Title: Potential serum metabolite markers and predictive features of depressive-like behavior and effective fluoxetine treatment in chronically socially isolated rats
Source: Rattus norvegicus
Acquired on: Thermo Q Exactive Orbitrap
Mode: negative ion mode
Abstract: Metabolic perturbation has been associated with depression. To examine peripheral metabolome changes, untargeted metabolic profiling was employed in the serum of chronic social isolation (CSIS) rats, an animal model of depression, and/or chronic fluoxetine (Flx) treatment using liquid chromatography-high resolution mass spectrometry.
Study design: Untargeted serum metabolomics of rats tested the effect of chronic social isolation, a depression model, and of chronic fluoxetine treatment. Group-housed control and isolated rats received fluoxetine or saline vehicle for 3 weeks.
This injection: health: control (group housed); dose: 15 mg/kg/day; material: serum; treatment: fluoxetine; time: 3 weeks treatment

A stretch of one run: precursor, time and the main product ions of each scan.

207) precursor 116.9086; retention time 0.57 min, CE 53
99.9271 / 100, 69.0390 / 13, 107.1227 / 12

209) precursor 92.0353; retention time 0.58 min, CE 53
92.0351 / 100, 80.9531 / 81

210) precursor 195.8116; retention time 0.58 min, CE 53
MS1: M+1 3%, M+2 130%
160.8437 / 100, 152.5607 / 36, 80.6669 / 33, 50.0699 / 32, 104.0264 / 30, 56.3396 / 29

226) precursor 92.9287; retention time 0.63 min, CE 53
77.0037 / 100, 80.0867 / 90, 65.0143 / 85, 59.0073 / 81

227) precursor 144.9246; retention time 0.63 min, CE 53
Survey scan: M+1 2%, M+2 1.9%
115.9216 / 100, 116.9501 / 92, 97.5307 / 81, 71.6268 / 73, 129.5257 / 73, 51.4074 / 68, 59.8775 / 59

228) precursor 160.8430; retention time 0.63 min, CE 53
108.3600 / 100, 100.2699 / 98, 61.0861 / 87, 50.3345 / 79, 54.3269 / 77, 59.6933 / 75, 56.1448 / 75

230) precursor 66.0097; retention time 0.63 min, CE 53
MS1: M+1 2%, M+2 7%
66.0098 / 100, 60.0988 / 9, 51.4579 / 7

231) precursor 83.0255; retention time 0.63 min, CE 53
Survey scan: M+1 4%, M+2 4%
83.0256 / 100, 53.3753 / 22, 64.8370 / 22

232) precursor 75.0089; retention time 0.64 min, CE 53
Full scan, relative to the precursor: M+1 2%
75.0090 / 100, 69.4775 / 39, 68.0423 / 35, 58.6409 / 34, 51.0754 / 33, 54.1069 / 32, 70.9277 / 32, 59.8843 / 31, 69.6428 / 31, 60.9232 / 30, 67.8360 / 30, 71.9383 / 30, 72.5282 / 30, 71.5225 / 29, 67.8605 / 29, 61.1871 / 28, 65.6497 / 28, 53.4390 / 28, 64.8398 / 28, 58.8002 / 28, 69.1574 / 28, 61.9354 / 28, 67.6313 / 28, 58.0004 / 27, 62.9264 / 27, 61.0131 / 26, 50.0695 / 24, 67.0465 / 22

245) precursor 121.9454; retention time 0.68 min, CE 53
61.9883 / 100, 63.6254 / 34, 55.6258 / 33, 85.8528 / 32, 90.8716 / 30, 58.6287 / 27

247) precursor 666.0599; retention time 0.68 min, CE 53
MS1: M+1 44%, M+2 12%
184.0403 / 100, 95.9502 / 60, 111.0008 / 59, 98.0625 / 50, 86.0939 / 44, 53.0284 / 42

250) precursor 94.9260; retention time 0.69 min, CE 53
66.7470 / 100, 52.4792 / 100, 55.8436 / 90, 52.1343 / 87

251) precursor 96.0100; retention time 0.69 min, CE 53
68.0142 / 100, 62.8762 / 35, 65.6370 / 33, 72.4375 / 32

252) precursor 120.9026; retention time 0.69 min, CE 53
73.4481 / 100, 91.2066 / 98, 82.3363 / 92, 58.3946 / 79, 52.2841 / 75, 52.4812 / 69

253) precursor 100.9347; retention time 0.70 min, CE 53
100.9349 / 100, 66.6615 / 90, 82.2179 / 82, 76.8679 / 76, 60.6449 / 75, 63.7259 / 72, 58.6970 / 72, 63.2674 / 70, 56.4068 / 70, 55.3788 / 64, 53.4611 / 62, 62.0467 / 62, 52.8011 / 61

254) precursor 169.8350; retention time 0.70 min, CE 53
134.8669 / 100, 105.1686 / 44, 56.2781 / 43, 69.8250 / 41, 61.4667 / 41

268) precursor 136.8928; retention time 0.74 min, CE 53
91.9746 / 100, 82.5879 / 65, 83.2576 / 63, 82.4774 / 57, 77.5144 / 55, 82.6939 / 54, 86.1604 / 54, 53.5532 / 53

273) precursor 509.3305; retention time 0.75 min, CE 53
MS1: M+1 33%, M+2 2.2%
79.9578 / 100, 163.0778 / 8, 80.9657 / 5, 164.0813 / 5, 80.9575 / 4, 91.9740 / 3, 460.5474 / 3, 156.8428 / 3, 53.9539 / 2

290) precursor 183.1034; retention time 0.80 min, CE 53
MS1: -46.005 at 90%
183.1042 / 100, 91.9751 / 95, 92.8718 / 91, 65.0596 / 79, 112.0027 / 72

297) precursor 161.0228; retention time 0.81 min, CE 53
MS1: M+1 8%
91.9763 / 100, 74.0119 / 94, 98.0471 / 80, 154.9326 / 76

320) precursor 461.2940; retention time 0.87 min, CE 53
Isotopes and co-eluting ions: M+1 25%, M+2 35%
96.9610 / 100, 461.2955 / 30, 79.9577 / 25, 95.9530 / 11, 91.9755 / 4, 381.3365 / 2

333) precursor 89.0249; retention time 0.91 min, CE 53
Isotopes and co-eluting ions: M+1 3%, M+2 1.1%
89.0250 / 100, 71.0139 / 3, 68.1493 / 1, 79.9129 / 1, 60.6276 / 1, 56.2530 / 1

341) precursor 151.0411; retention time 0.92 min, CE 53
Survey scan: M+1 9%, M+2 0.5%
137.0212 / 100, 109.0262 / 44, 93.0310 / 37, 96.0180 / 23, 108.0229 / 17, 136.0180 / 15, 95.0148 / 15, 92.0278 / 13, 91.9756 / 9, 104.1239 / 7, 91.0206 / 7, 70.9216 / 6, 65.0895 / 6, 68.0627 / 5

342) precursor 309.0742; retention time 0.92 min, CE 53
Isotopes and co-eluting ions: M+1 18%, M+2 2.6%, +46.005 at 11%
161.0232 / 100, 96.9610 / 25, 91.9767 / 8, 78.0411 / 7, 237.1230 / 6, 51.0290 / 6, 54.8968 / 6

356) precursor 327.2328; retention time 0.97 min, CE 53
119.0519 / 100, 185.0071 / 90, 199.0244 / 70, 81.9536 / 70, 79.9577 / 49, 133.0671 / 32, 184.0181 / 22, 120.0545 / 17, 121.0583 / 17, 198.0330 / 16, 63.0715 / 14

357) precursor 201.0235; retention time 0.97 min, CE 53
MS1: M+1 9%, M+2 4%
121.0673 / 100, 201.0236 / 47, 79.9577 / 37, 106.0437 / 26, 80.9656 / 3, 108.0231 / 2

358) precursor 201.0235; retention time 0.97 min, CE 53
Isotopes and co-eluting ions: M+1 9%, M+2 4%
122.0707 / 100, 79.9577 / 40, 107.0470 / 24, 121.0673 / 11, 106.0437 / 6, 80.9573 / 3, 109.0266 / 3, 80.9657 / 3

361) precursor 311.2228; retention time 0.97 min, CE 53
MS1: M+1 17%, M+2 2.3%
183.0129 / 100, 119.0516 / 63, 79.9577 / 39, 311.2220 / 26, 197.0285 / 15, 249.2225 / 9, 133.0675 / 7, 184.0209 / 4, 170.0059 / 4, 293.2126 / 2

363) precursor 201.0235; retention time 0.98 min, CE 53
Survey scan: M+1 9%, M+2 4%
121.0674 / 100, 81.9536 / 41, 106.0438 / 30, 123.0732 / 9, 81.9613 / 6, 79.9577 / 5, 108.0231 / 4, 82.9615 / 3

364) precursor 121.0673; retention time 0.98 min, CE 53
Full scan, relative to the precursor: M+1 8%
121.0673 / 100, 106.0437 / 28, 108.0231 / 8, 73.0083 / 3, 96.0320 / 3, 51.9171 / 2, 53.8961 / 2, 50.0117 / 2

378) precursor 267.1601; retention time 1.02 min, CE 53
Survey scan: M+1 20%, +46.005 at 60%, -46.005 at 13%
96.9610 / 100, 267.1605 / 69, 183.1393 / 50, 103.9192 / 26, 73.0772 / 21, 54.0635 / 21, 50.0368 / 19

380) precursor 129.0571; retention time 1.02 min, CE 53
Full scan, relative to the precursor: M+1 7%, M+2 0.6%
129.0571 / 100, 101.0260 / 6, 84.9812 / 5, 84.9441 / 5, 89.8969 / 4

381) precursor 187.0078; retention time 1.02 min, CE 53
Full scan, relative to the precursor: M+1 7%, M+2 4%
107.0516 / 100, 187.0079 / 25, 79.9577 / 22, 106.0437 / 4, 123.0466 / 4, 125.0985 / 3, 80.9656 / 3

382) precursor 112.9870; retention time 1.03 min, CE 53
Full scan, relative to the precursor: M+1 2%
68.9958 / 100, 112.9870 / 4

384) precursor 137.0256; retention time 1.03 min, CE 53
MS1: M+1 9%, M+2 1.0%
93.0354 / 100, 137.0257 / 18, 65.0397 / 5

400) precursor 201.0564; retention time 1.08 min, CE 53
121.0675 / 100, 115.0222 / 78, 201.0573 / 40, 157.0669 / 35, 106.0438 / 33, 79.9576 / 32, 70.9545 / 18

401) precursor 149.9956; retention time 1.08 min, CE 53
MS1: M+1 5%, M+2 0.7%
149.9956 / 100, 106.0060 / 53, 108.9534 / 18, 67.4575 / 16

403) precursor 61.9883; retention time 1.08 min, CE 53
61.9883 / 100

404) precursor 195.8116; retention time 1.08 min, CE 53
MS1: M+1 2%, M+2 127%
160.8432 / 100, 195.8119 / 29, 124.9348 / 6, 71.9498 / 6

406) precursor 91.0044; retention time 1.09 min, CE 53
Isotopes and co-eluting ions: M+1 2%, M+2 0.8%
51.1316 / 100, 61.6724 / 95, 82.9482 / 94, 83.2148 / 90, 60.6544 / 83

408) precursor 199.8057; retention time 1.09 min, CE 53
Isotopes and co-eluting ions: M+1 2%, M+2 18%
164.8371 / 100, 121.0942 / 95, 162.8406 / 88, 166.0933 / 82, 79.0102 / 75, 99.8637 / 70, 79.1014 / 66

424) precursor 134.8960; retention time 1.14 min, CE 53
134.8960 / 100, 99.9268 / 51, 77.1480 / 8, 122.4560 / 8, 85.5229 / 8, 52.7044 / 7

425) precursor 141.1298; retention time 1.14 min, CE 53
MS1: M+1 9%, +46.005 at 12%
141.1299 / 100, 85.0668 / 45, 113.0994 / 37, 56.0308 / 27

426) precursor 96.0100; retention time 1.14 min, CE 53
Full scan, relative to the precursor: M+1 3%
68.0144 / 100, 96.0100 / 34, 50.0033 / 28, 68.0174 / 21

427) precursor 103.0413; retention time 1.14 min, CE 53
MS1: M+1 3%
59.0137 / 100, 73.0298 / 77, 103.0413 / 69, 57.0344 / 65, 91.9765 / 45

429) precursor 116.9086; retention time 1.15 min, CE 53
99.9268 / 100, 93.4869 / 19, 94.2900 / 17, 55.5876 / 16, 54.2396 / 15, 52.2985 / 14

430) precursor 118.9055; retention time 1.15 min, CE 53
117.3362 / 100, 96.0599 / 85, 112.8097 / 81

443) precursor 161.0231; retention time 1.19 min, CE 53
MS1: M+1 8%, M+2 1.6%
161.0231 / 100, 101.7964 / 20, 139.4018 / 19, 86.3292 / 19, 125.7743 / 18, 87.9900 / 18, 103.3304 / 17, 60.3407 / 16

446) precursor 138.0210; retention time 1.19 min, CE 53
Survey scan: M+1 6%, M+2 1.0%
138.0208 / 100, 108.0229 / 67, 91.9751 / 12, 118.2461 / 10, 87.5302 / 9, 75.3980 / 8, 68.6257 / 7, 69.4125 / 7, 54.3367 / 6

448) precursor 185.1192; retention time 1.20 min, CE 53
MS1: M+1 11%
142.1334 / 100, 114.1022 / 57, 59.0136 / 48, 160.6235 / 37, 125.2515 / 30

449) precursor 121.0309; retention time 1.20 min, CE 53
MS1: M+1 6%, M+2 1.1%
121.0309 / 100, 93.0354 / 8, 108.0228 / 6, 86.0197 / 5, 52.9579 / 4, 52.9111 / 4
